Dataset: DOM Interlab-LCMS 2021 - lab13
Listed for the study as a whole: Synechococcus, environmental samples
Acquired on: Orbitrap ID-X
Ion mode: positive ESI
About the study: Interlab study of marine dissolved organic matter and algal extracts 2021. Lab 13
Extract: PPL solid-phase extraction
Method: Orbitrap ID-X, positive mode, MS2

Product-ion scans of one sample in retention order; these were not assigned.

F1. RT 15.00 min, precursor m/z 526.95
89.15 | 100 / 90.15 | 13 / 133.22 | 66 / 134.22 | 22
173.54 | 37 / 177.29 | 15 / 327.53 | 67 / 328.53 | 67
329.53 | 13 / 511.89 | 11

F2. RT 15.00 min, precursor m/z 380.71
71.16 | 5 / 89.15 | 77 / 133.22 | 35 / 146.85 | 6
151.25 | 9 / 173.54 | 7 / 177.29 | 5 / 195.32 | 100
196.32 | 6 / 363.67 | 10

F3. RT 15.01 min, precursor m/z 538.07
173.54 | 3 / 281.57 | 37 / 282.56 | 100 / 283.56 | 21
299.60 | 35 / 300.61 | 8 / 538.07 | 36

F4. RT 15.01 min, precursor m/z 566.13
281.57 | 29 / 282.56 | 100 / 283.56 | 21 / 299.60 | 31
300.61 | 7 / 309.63 | 29 / 310.62 | 99 / 311.62 | 26
327.66 | 25 / 566.13 | 59

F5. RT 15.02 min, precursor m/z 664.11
383.52 | 16 / 439.64 | 45 / 440.64 | 12 / 495.76 | 100
496.76 | 33 / 551.88 | 55 / 552.88 | 21 / 607.99 | 56
609.00 | 26 / 664.11 | 41

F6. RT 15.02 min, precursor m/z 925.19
173.54 | 66 / 173.55 | 67 / 285.29 | 45 / 299.36 | 60
355.42 | 100 / 356.42 | 57 / 359.38 | 59 / 371.47 | 45
372.47 | 33 / 429.51 | 39

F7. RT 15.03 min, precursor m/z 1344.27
173.54 | 100 / 439.64 | 23 / 495.76 | 59 / 496.76 | 40
551.88 | 32 / 552.88 | 23 / 608.00 | 24 / 609.00 | 23
664.11 | 54 / 665.12 | 66

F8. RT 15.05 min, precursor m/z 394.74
89.15 | 46 / 130.22 | 4 / 133.22 | 27 / 151.25 | 4
173.54 | 8 / 173.55 | 6 / 177.29 | 5 / 195.32 | 100
196.32 | 8 / 377.70 | 4

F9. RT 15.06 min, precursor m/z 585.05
89.15 | 100 / 133.22 | 80 / 134.22 | 6 / 173.54 | 18
173.55 | 9 / 177.29 | 23 / 197.39 | 8 / 371.60 | 98
372.60 | 11 / 585.05 | 23

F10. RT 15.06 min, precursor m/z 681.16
439.64 | 34 / 440.64 | 9 / 495.76 | 100 / 496.76 | 35
551.88 | 63 / 552.88 | 26 / 607.99 | 59 / 609.00 | 30
664.11 | 80 / 665.12 | 47

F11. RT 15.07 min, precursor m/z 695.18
173.54 | 22 / 439.64 | 35 / 495.76 | 100 / 496.76 | 34
551.88 | 79 / 552.88 | 25 / 607.99 | 77 / 609.00 | 39
664.11 | 96 / 665.12 | 55

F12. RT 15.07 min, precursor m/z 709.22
439.64 | 34 / 495.76 | 100 / 496.77 | 38 / 551.88 | 66
552.88 | 26 / 608.00 | 60 / 609.00 | 31 / 664.12 | 87
665.12 | 57 / 709.22 | 15

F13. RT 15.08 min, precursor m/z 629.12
89.15 | 41 / 133.22 | 36 / 136.17 | 5 / 177.29 | 11
404.52 | 21 / 415.67 | 41 / 516.76 | 25 / 517.76 | 12
629.00 | 100 / 629.12 | 18

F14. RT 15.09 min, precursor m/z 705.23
439.64 | 44 / 440.65 | 12 / 495.76 | 100 / 496.77 | 39
551.88 | 60 / 552.88 | 31 / 608.00 | 55 / 609.00 | 32
664.12 | 66 / 665.12 | 48

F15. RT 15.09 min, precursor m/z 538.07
173.54 | 5 / 281.57 | 35 / 282.56 | 100 / 283.56 | 19
299.60 | 37 / 300.61 | 8 / 538.07 | 37

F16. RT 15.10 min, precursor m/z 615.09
87.13 | 7 / 89.15 | 100 / 133.22 | 90 / 173.54 | 19
177.29 | 25 / 221.36 | 10 / 371.60 | 6 / 415.67 | 90
416.67 | 17 / 615.09 | 39

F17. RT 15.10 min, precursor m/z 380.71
89.15 | 59 / 130.21 | 5 / 133.22 | 33 / 151.25 | 6
173.54 | 48 / 173.55 | 7 / 177.29 | 7 / 195.32 | 100
196.32 | 11 / 363.67 | 8

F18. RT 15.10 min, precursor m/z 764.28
100.21 | 12 / 101.17 | 100 / 102.23 | 81 / 173.54 | 77
173.55 | 19 / 238.50 | 11 / 467.83 | 10 / 502.99 | 10
572.43 | 9 / 624.29 | 11

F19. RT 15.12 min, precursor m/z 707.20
173.54 | 22 / 439.64 | 34 / 495.76 | 100 / 496.76 | 51
551.88 | 62 / 552.88 | 34 / 607.99 | 45 / 609.00 | 36
664.11 | 57 / 665.12 | 39

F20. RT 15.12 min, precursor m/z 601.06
89.15 | 100 / 133.22 | 78 / 173.54 | 46 / 173.55 | 50
177.29 | 21 / 309.58 | 14 / 415.67 | 89 / 416.67 | 23
560.07 | 17 / 601.06 | 45

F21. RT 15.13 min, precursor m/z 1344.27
439.64 | 24 / 440.64 | 17 / 495.76 | 84 / 496.76 | 44
551.88 | 64 / 552.88 | 45 / 607.99 | 55 / 609.00 | 38
664.11 | 100 / 665.12 | 95

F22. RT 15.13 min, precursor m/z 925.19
173.54 | 48 / 285.29 | 51 / 299.36 | 56 / 355.42 | 100
356.42 | 47 / 357.42 | 29 / 359.38 | 42 / 360.38 | 26
371.47 | 42 / 429.51 | 37

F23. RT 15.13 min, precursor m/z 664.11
173.54 | 19 / 440.64 | 32 / 441.65 | 27 / 496.76 | 65
497.77 | 100 / 498.77 | 14 / 552.88 | 34 / 553.88 | 71
610.00 | 65 / 611.01 | 14

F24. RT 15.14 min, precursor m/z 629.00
89.15 | 16 / 133.22 | 13 / 136.17 | 5 / 173.54 | 5
404.52 | 19 / 415.67 | 14 / 516.76 | 23 / 517.77 | 9
629.00 | 100 / 629.12 | 5

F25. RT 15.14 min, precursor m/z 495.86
89.15 | 54 / 133.22 | 44 / 173.54 | 17 / 177.29 | 16
239.39 | 7 / 283.46 | 100 / 363.65 | 11 / 445.77 | 8
477.83 | 6 / 479.87 | 7

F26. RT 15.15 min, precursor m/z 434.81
71.16 | 5 / 89.15 | 6 / 133.22 | 6 / 171.31 | 17
173.54 | 20 / 173.55 | 11 / 185.34 | 23 / 199.37 | 100
200.37 | 9 / 239.39 | 5

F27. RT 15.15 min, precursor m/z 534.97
92.85 | 5 / 97.01 | 5 / 108.98 | 5 / 173.54 | 20
215.87 | 6 / 229.37 | 9 / 243.40 | 100 / 244.40 | 15
261.80 | 5 / 317.51 | 12

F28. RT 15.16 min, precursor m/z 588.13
74.80 | 4 / 89.15 | 9 / 134.86 | 5 / 173.54 | 43
234.65 | 5 / 236.13 | 5 / 283.54 | 14 / 309.36 | 4
579.21 | 5 / 588.13 | 100

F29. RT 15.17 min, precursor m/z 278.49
81.35 | 4 / 146.85 | 4 / 146.85 | 5 / 151.21 | 18
166.25 | 53 / 173.54 | 6 / 201.25 | 30 / 219.27 | 100
244.34 | 4 / 278.49 | 47

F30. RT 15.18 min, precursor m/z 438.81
89.15 | 41 / 133.22 | 31 / 151.25 | 4 / 173.54 | 5
177.29 | 6 / 195.32 | 4 / 239.39 | 100 / 240.39 | 8
357.50 | 8 / 421.77 | 5

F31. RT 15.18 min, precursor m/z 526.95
89.15 | 66 / 133.22 | 76 / 173.54 | 7 / 177.29 | 20
239.39 | 5 / 283.46 | 5 / 327.53 | 100 / 328.53 | 24
509.91 | 6 / 526.95 | 17

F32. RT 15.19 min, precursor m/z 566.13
281.57 | 29 / 282.56 | 90 / 283.56 | 18 / 299.60 | 33
300.61 | 7 / 309.63 | 31 / 310.62 | 100 / 311.62 | 22
327.66 | 31 / 566.13 | 60

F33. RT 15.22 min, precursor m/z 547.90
84.52 | 5 / 151.25 | 6 / 173.54 | 24 / 199.37 | 6
299.52 | 12 / 313.55 | 15 / 328.37 | 5 / 343.61 | 6
547.90 | 100 / 547.94 | 8

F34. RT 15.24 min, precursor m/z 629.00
89.15 | 8 / 133.22 | 8 / 136.17 | 4 / 173.54 | 5
404.53 | 16 / 415.67 | 8 / 516.76 | 23 / 517.77 | 7
629.00 | 100 / 629.12 | 4

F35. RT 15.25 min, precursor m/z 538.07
173.54 | 8 / 173.55 | 10 / 281.57 | 28 / 282.56 | 83
282.58 | 33 / 283.56 | 100 / 284.57 | 13 / 299.60 | 27
300.61 | 33 / 301.61 | 4

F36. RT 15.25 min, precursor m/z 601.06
89.15 | 100 / 95.18 | 23 / 133.22 | 83 / 177.29 | 24
327.50 | 32 / 415.67 | 92 / 416.67 | 23 / 425.75 | 36
453.81 | 65 / 601.06 | 41

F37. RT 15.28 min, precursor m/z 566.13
281.57 | 35 / 282.56 | 100 / 283.56 | 20 / 299.60 | 35
300.61 | 8 / 309.63 | 35 / 310.62 | 99 / 311.62 | 24
327.66 | 32 / 566.13 | 69

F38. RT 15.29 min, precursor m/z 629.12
89.15 | 8 / 133.22 | 9 / 136.17 | 7 / 404.52 | 20
405.53 | 5 / 415.67 | 10 / 516.76 | 23 / 517.77 | 10
629.00 | 100 / 629.12 | 5

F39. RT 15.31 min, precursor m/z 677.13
107.19 | 3 / 173.54 | 15 / 173.55 | 3 / 233.38 | 100
234.39 | 15 / 283.54 | 7 / 611.34 | 3 / 632.03 | 3
637.06 | 5 / 677.20 | 3

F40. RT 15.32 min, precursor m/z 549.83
102.71 | 5 / 108.87 | 5 / 116.73 | 7 / 150.75 | 6
173.55 | 37 / 435.69 | 7 / 521.81 | 12 / 522.81 | 6
549.83 | 100 / 549.96 | 18

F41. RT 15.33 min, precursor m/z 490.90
114.53 | 3 / 121.22 | 4 / 139.25 | 7 / 173.54 | 4
173.55 | 16 / 217.36 | 3 / 229.37 | 4 / 243.40 | 100
244.40 | 14 / 273.44 | 15

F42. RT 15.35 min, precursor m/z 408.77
89.15 | 45 / 107.18 | 6 / 130.22 | 6 / 133.22 | 32
151.25 | 5 / 173.54 | 15 / 177.29 | 4 / 195.32 | 100
196.32 | 8 / 391.73 | 4

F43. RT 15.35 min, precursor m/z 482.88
89.15 | 67 / 90.15 | 13 / 101.16 | 10 / 133.22 | 67
134.22 | 15 / 173.54 | 10 / 177.29 | 15 / 283.46 | 100
284.46 | 75 / 285.46 | 11

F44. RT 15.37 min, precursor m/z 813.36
173.55 | 65 / 239.47 | 11 / 313.58 | 100 / 314.59 | 25
465.71 | 6 / 539.82 | 14 / 540.83 | 9 / 552.05 | 45
553.05 | 29 / 663.05 | 5

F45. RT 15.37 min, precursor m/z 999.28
173.52 | 12 / 173.53 | 23 / 173.54 | 100 / 173.56 | 16
285.29 | 16 / 299.36 | 17 / 355.42 | 39 / 356.42 | 13
373.47 | 12 / 783.29 | 12

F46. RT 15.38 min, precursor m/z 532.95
125.22 | 18 / 151.25 | 26 / 173.54 | 24 / 203.33 | 27
227.35 | 17 / 259.41 | 58 / 313.58 | 100 / 314.59 | 29
497.88 | 93 / 498.88 | 39

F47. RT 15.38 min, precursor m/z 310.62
72.15 | 5 / 135.18 | 23 / 161.26 | 38 / 173.54 | 6
173.55 | 7 / 185.34 | 4 / 270.55 | 8 / 273.35 | 4
310.54 | 7 / 310.62 | 100

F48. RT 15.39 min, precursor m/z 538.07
173.54 | 4 / 225.33 | 2 / 281.57 | 35 / 282.56 | 100
283.56 | 22 / 299.60 | 36 / 300.61 | 9 / 537.91 | 20
538.07 | 35

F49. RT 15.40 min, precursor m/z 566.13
281.57 | 30 / 282.56 | 94 / 283.56 | 19 / 299.60 | 32
309.63 | 30 / 310.62 | 100 / 311.62 | 21 / 327.66 | 30
328.67 | 9 / 566.13 | 54

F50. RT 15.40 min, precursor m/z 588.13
89.15 | 3 / 97.52 | 2 / 173.53 | 2 / 173.54 | 10
173.55 | 4 / 204.75 | 2 / 227.35 | 2 / 283.54 | 5
283.93 | 2 / 588.13 | 100

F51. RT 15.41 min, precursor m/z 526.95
89.15 | 81 / 130.22 | 7 / 133.22 | 84 / 173.54 | 6
177.29 | 20 / 283.46 | 6 / 327.53 | 100 / 328.53 | 25
509.91 | 6 / 526.95 | 16

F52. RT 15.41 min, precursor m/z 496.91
89.15 | 71 / 90.15 | 4 / 133.22 | 47 / 173.54 | 4
177.29 | 18 / 239.39 | 4 / 283.46 | 100 / 284.46 | 15
479.87 | 6 / 496.91 | 8

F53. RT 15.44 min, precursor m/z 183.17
59.99 | 23 / 114.08 | 13 / 119.09 | 41 / 132.10 | 5
142.12 | 100 / 155.14 | 16 / 173.54 | 5 / 173.55 | 21
183.17 | 5 / 183.19 | 9

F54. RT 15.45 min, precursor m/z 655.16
89.15 | 6 / 133.22 | 7 / 173.54 | 29 / 173.55 | 7
311.58 | 5 / 311.60 | 100 / 312.61 | 15 / 341.61 | 11
592.08 | 6 / 638.12 | 6

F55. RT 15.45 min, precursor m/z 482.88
89.15 | 77 / 130.22 | 8 / 133.22 | 61 / 173.55 | 6
177.29 | 18 / 195.32 | 5 / 239.39 | 5 / 283.46 | 100
284.46 | 14 / 465.84 | 6

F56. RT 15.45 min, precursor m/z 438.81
89.15 | 49 / 133.22 | 41 / 151.25 | 3 / 173.54 | 3
177.29 | 6 / 195.32 | 5 / 239.39 | 100 / 240.39 | 7
357.50 | 9 / 421.77 | 5

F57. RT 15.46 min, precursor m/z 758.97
149.19 | 21 / 173.54 | 100 / 221.30 | 19 / 281.33 | 30
299.36 | 68 / 300.36 | 19 / 355.42 | 30 / 359.38 | 40
429.51 | 25 / 503.61 | 19

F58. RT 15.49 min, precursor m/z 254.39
55.63 | 5 / 57.39 | 5 / 78.10 | 5 / 83.14 | 5
91.12 | 6 / 147.70 | 5 / 149.64 | 5 / 173.54 | 13
198.28 | 100 / 254.40 | 48

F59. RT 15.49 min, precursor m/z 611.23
173.54 | 43 / 281.57 | 32 / 282.56 | 55 / 299.60 | 32
309.63 | 25 / 310.62 | 67 / 311.60 | 75 / 327.66 | 26
566.13 | 100 / 567.13 | 48

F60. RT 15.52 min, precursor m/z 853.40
173.53 | 19 / 173.54 | 100 / 173.55 | 22 / 183.32 | 23
313.58 | 93 / 314.59 | 19 / 576.07 | 23 / 592.08 | 30
593.09 | 49 / 594.09 | 26

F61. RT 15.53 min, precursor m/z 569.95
89.15 | 81 / 130.22 | 5 / 133.22 | 73 / 173.54 | 22
177.29 | 28 / 221.36 | 5 / 283.46 | 6 / 371.60 | 100
553.98 | 6 / 569.94 | 5

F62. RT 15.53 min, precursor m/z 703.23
223.29 | 56 / 285.29 | 63 / 299.36 | 48 / 355.42 | 100
356.43 | 99 / 359.39 | 59 / 360.39 | 51 / 371.47 | 59
372.47 | 67 / 430.52 | 67

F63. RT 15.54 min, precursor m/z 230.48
56.54 | 4 / 58.12 | 57 / 62.12 | 11 / 68.58 | 4
122.09 | 12 / 127.10 | 4 / 129.63 | 4 / 173.54 | 11
200.62 | 4 / 230.48 | 100

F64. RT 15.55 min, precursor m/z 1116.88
173.54 | 23 / 201.74 | 4 / 296.82 | 4 / 416.23 | 4
434.87 | 4 / 457.71 | 7 / 569.95 | 100 / 570.95 | 97
611.01 | 29 / 612.02 | 33

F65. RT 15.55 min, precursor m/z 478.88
86.63 | 3 / 89.15 | 3 / 116.86 | 3 / 159.21 | 3
173.54 | 26 / 283.54 | 4 / 311.60 | 100 / 312.61 | 22
461.84 | 6 / 478.83 | 4

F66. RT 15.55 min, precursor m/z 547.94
113.24 | 11 / 146.85 | 7 / 173.32 | 10 / 173.54 | 9
193.20 | 47 / 257.43 | 65 / 305.44 | 100 / 306.45 | 24
341.61 | 7 / 346.51 | 9

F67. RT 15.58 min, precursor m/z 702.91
114.19 | 31 / 223.29 | 38 / 225.27 | 20 / 285.29 | 43
299.36 | 55 / 355.42 | 100 / 356.42 | 30 / 359.38 | 58
371.47 | 52 / 429.51 | 37

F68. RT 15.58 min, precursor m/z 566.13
281.57 | 30 / 282.56 | 100 / 283.56 | 21 / 299.60 | 28
309.63 | 30 / 310.62 | 97 / 311.62 | 24 / 327.66 | 27
328.67 | 8 / 566.13 | 56

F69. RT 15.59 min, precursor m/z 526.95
89.15 | 75 / 130.22 | 8 / 133.22 | 84 / 134.22 | 6
173.54 | 14 / 177.29 | 20 / 327.53 | 100 / 328.53 | 21
509.91 | 5 / 526.95 | 13

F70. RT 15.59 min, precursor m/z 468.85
89.15 | 64 / 133.22 | 46 / 173.54 | 12 / 177.29 | 14
195.32 | 5 / 239.39 | 12 / 283.46 | 100 / 284.46 | 12
451.81 | 11 / 468.85 | 4

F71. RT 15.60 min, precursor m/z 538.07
146.85 | 3 / 281.57 | 31 / 282.56 | 100 / 282.58 | 32
283.56 | 95 / 284.57 | 14 / 299.60 | 31 / 300.61 | 39
301.61 | 6 / 304.39 | 2

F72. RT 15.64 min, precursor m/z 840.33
173.54 | 18 / 173.55 | 24 / 363.15 | 9 / 426.39 | 8
514.22 | 8 / 583.83 | 37 / 584.83 | 21 / 614.09 | 13
615.09 | 10 / 840.33 | 100

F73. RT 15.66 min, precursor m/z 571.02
87.13 | 6 / 89.15 | 94 / 133.22 | 90 / 173.55 | 12
177.29 | 22 / 283.46 | 7 / 371.60 | 100 / 372.60 | 31
553.98 | 7 / 571.02 | 32

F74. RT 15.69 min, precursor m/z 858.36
173.55 | 58 / 277.27 | 9 / 319.54 | 29 / 332.58 | 9
439.81 | 9 / 533.30 | 8 / 632.12 | 100 / 633.12 | 98
691.40 | 9 / 858.35 | 28

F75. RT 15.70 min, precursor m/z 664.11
173.54 | 24 / 383.52 | 14 / 439.64 | 40 / 495.76 | 100
496.76 | 30 / 551.88 | 62 / 552.88 | 17 / 607.99 | 45
609.00 | 22 / 664.12 | 53

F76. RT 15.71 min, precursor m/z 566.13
281.57 | 35 / 282.56 | 100 / 283.56 | 20 / 299.60 | 34
309.63 | 32 / 310.62 | 98 / 311.62 | 23 / 327.66 | 33
328.67 | 8 / 566.13 | 71

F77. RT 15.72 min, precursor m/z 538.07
173.54 | 3 / 281.57 | 35 / 282.56 | 100 / 283.56 | 23
299.60 | 38 / 300.61 | 9 / 538.07 | 29

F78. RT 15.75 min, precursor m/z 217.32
81.03 | 12 / 106.30 | 5 / 128.84 | 5 / 146.84 | 5
146.85 | 11 / 146.86 | 6 / 173.54 | 11 / 180.03 | 5
200.64 | 5 / 217.32 | 100

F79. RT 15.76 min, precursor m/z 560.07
82.92 | 13 / 84.12 | 14 / 87.90 | 16 / 173.54 | 100
255.48 | 14 / 283.54 | 20 / 311.82 | 13 / 357.50 | 69
398.57 | 36 / 425.56 | 32

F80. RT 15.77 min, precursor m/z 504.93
95.18 | 4 / 135.25 | 5 / 173.54 | 47 / 173.55 | 7
199.37 | 10 / 227.39 | 5 / 257.43 | 100 / 258.43 | 14
287.47 | 17 / 357.50 | 13

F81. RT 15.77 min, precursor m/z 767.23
146.85 | 7 / 146.86 | 8 / 173.54 | 14 / 287.40 | 7
294.11 | 7 / 369.32 | 7 / 403.31 | 7 / 494.88 | 7
654.99 | 21 / 767.23 | 100

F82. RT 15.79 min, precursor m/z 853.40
173.54 | 34 / 183.32 | 31 / 251.49 | 14 / 279.51 | 13
313.58 | 57 / 314.59 | 19 / 353.62 | 32 / 354.62 | 11
592.08 | 79 / 593.09 | 100

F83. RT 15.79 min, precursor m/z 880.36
173.54 | 100 / 173.55 | 28 / 329.35 | 13 / 378.10 | 12
583.83 | 50 / 584.83 | 33 / 623.87 | 16 / 827.19 | 11
840.33 | 14 / 880.36 | 81

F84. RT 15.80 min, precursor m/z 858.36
146.85 | 9 / 173.54 | 9 / 319.54 | 35 / 320.55 | 13
393.65 | 10 / 394.66 | 7 / 619.89 | 7 / 632.12 | 95
633.12 | 100 / 858.35 | 26

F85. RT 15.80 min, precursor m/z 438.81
89.15 | 21 / 133.22 | 16 / 134.22 | 5 / 173.54 | 17
239.39 | 32 / 240.39 | 22 / 357.50 | 100 / 358.51 | 24
398.57 | 49 / 399.57 | 15

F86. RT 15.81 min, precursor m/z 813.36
173.54 | 33 / 173.55 | 15 / 287.02 | 8 / 313.58 | 100
314.59 | 53 / 340.78 | 8 / 540.83 | 20 / 552.05 | 19
553.05 | 54 / 554.06 | 13

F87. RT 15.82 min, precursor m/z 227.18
91.07 | 100 / 104.88 | 5 / 140.13 | 12 / 141.14 | 15
142.14 | 5 / 159.12 | 6 / 173.54 | 29 / 185.17 | 5
186.97 | 4 / 227.40 | 8

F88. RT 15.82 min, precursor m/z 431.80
71.16 | 8 / 89.15 | 7 / 159.12 | 6 / 173.54 | 7
173.55 | 20 / 297.57 | 100 / 298.58 | 18 / 312.61 | 9
431.72 | 7 / 431.82 | 9

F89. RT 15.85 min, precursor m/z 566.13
281.57 | 35 / 282.56 | 100 / 283.56 | 20 / 299.60 | 35
309.63 | 32 / 310.62 | 97 / 311.62 | 23 / 327.66 | 31
328.67 | 9 / 566.13 | 81

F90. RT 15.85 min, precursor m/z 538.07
254.50 | 2 / 281.57 | 31 / 282.56 | 100 / 283.56 | 23
299.60 | 32 / 300.61 | 8 / 310.62 | 2 / 538.07 | 28

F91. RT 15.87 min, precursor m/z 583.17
173.54 | 6 / 173.55 | 7 / 254.50 | 3 / 281.57 | 44
282.56 | 100 / 283.56 | 21 / 299.60 | 48 / 300.61 | 11
538.07 | 81 / 539.07 | 53

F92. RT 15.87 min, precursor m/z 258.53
57.13 | 6 / 58.12 | 55 / 62.12 | 9 / 64.43 | 7
81.03 | 29 / 91.07 | 7 / 173.54 | 16 / 173.55 | 13
240.51 | 9 / 258.54 | 100

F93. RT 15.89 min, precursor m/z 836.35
173.54 | 15 / 173.55 | 8 / 245.47 | 9 / 263.50 | 10
313.58 | 100 / 337.61 | 30 / 539.82 | 21 / 576.07 | 36
592.09 | 14 / 593.09 | 15

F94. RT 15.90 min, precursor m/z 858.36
173.54 | 33 / 319.54 | 22 / 320.55 | 9 / 375.62 | 6
393.65 | 15 / 394.65 | 5 / 632.12 | 90 / 633.12 | 100
858.36 | 17 / 858.57 | 4

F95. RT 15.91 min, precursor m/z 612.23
173.54 | 33 / 281.57 | 17 / 282.56 | 50 / 283.56 | 34
299.60 | 22 / 310.62 | 36 / 311.62 | 49 / 328.67 | 22
567.13 | 100 / 568.14 | 28

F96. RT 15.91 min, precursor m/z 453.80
89.15 | 29 / 133.22 | 22 / 134.22 | 4 / 173.54 | 4
177.29 | 4 / 195.32 | 4 / 239.39 | 37 / 240.39 | 18
371.53 | 5 / 453.80 | 100

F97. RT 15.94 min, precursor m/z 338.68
69.14 | 24 / 83.17 | 25 / 95.18 | 17 / 97.20 | 20
109.21 | 12 / 114.20 | 12 / 173.54 | 33 / 303.61 | 19
321.63 | 25 / 338.68 | 100

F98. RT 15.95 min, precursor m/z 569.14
173.54 | 12 / 173.55 | 25 / 281.57 | 38 / 282.56 | 100
283.56 | 32 / 299.60 | 41 / 300.61 | 13 / 538.07 | 75
539.07 | 44 / 569.14 | 27

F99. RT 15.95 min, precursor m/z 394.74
89.15 | 46 / 107.18 | 5 / 130.22 | 6 / 133.22 | 33
151.25 | 5 / 173.54 | 9 / 177.29 | 7 / 195.32 | 100
196.32 | 8 / 377.70 | 4

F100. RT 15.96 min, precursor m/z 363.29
89.15 | 41 / 91.07 | 100 / 101.49 | 6 / 133.22 | 12
151.25 | 7 / 159.12 | 42 / 173.54 | 21 / 195.32 | 33
227.18 | 27 / 335.65 | 6

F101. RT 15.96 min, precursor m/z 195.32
58.12 | 7 / 89.15 | 100 / 133.22 | 26 / 136.18 | 10
146.84 | 6 / 146.85 | 9 / 154.28 | 16 / 173.54 | 10
195.32 | 18 / 195.34 | 13

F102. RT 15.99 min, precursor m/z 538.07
281.57 | 34 / 282.56 | 100 / 283.56 | 21 / 299.60 | 33
300.61 | 8 / 538.07 | 34

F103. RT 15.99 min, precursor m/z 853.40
169.33 | 6 / 183.32 | 19 / 251.49 | 17 / 279.51 | 12
313.58 | 58 / 314.59 | 19 / 353.62 | 37 / 354.62 | 12
592.09 | 92 / 593.09 | 100

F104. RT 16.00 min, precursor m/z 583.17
173.54 | 8 / 281.57 | 38 / 282.56 | 100 / 283.56 | 19
299.60 | 46 / 300.61 | 9 / 538.07 | 61 / 539.07 | 34

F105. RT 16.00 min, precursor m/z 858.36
173.55 | 20 / 319.54 | 37 / 320.55 | 11 / 353.62 | 6
375.62 | 5 / 393.65 | 15 / 620.90 | 4 / 632.12 | 99
633.12 | 100 / 858.36 | 30

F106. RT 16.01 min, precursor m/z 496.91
89.15 | 74 / 90.15 | 3 / 133.22 | 57 / 177.29 | 18
239.39 | 4 / 283.46 | 100 / 284.46 | 16 / 357.50 | 7
479.87 | 6 / 496.91 | 5

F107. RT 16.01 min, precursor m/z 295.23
58.27 | 6 / 65.04 | 9 / 69.22 | 6 / 70.48 | 6
86.27 | 5 / 91.07 | 100 / 159.12 | 34 / 173.54 | 26
227.18 | 7 / 283.63 | 6

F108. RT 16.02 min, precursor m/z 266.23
63.04 | 55 / 86.08 | 8 / 91.07 | 31 / 100.21 | 18
130.12 | 100 / 146.85 | 8 / 173.54 | 10 / 210.39 | 23
225.42 | 86 / 266.51 | 10

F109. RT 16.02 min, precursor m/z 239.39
89.15 | 100 / 91.17 | 6 / 130.12 | 8 / 130.22 | 7
133.22 | 35 / 133.23 | 5 / 173.54 | 21 / 177.29 | 8
239.37 | 5 / 239.39 | 9

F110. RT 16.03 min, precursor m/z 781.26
173.32 | 5 / 173.54 | 77 / 247.64 | 5 / 264.08 | 6
293.11 | 5 / 548.87 | 5 / 711.34 | 5 / 713.14 | 9
713.20 | 100 / 714.21 | 59

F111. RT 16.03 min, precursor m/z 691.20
173.54 | 9 / 216.41 | 12 / 266.55 | 19 / 284.58 | 23
285.58 | 4 / 464.91 | 8 / 482.94 | 100 / 483.94 | 39
500.96 | 56 / 501.97 | 23

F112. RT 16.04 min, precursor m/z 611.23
281.57 | 26 / 282.56 | 72 / 299.60 | 29 / 309.63 | 26
310.62 | 63 / 327.66 | 21 / 355.42 | 26 / 356.42 | 34
566.13 | 100 / 567.13 | 45

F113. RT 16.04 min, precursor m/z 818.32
146.87 | 4 / 173.54 | 6 / 260.68 | 4 / 290.80 | 3
353.62 | 19 / 579.86 | 12 / 580.86 | 7 / 592.08 | 100
593.09 | 76 / 818.32 | 40

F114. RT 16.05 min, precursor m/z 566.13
281.57 | 33 / 282.56 | 100 / 283.56 | 20 / 299.60 | 32
300.61 | 7 / 309.63 | 33 / 310.62 | 95 / 311.62 | 23
327.66 | 30 / 566.13 | 58

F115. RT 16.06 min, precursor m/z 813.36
95.18 | 5 / 109.21 | 3 / 239.47 | 8 / 313.58 | 100
314.59 | 28 / 465.71 | 4 / 539.82 | 16 / 540.83 | 6
552.05 | 35 / 553.06 | 28

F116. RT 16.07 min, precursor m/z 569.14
281.57 | 42 / 282.56 | 100 / 282.58 | 14 / 283.56 | 24
284.57 | 7 / 299.60 | 42 / 300.61 | 10 / 538.07 | 81
539.07 | 52 / 569.14 | 16

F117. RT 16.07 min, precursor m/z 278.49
62.59 | 3 / 146.85 | 3 / 149.10 | 2 / 151.21 | 17
166.25 | 45 / 173.54 | 5 / 201.25 | 33 / 219.27 | 100
236.83 | 2 / 278.49 | 44

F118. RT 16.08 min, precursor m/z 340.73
60.14 | 4 / 89.73 | 2 / 144.18 | 3 / 155.30 | 5
173.54 | 13 / 212.37 | 2 / 284.58 | 8 / 296.59 | 10
340.69 | 31 / 340.73 | 100
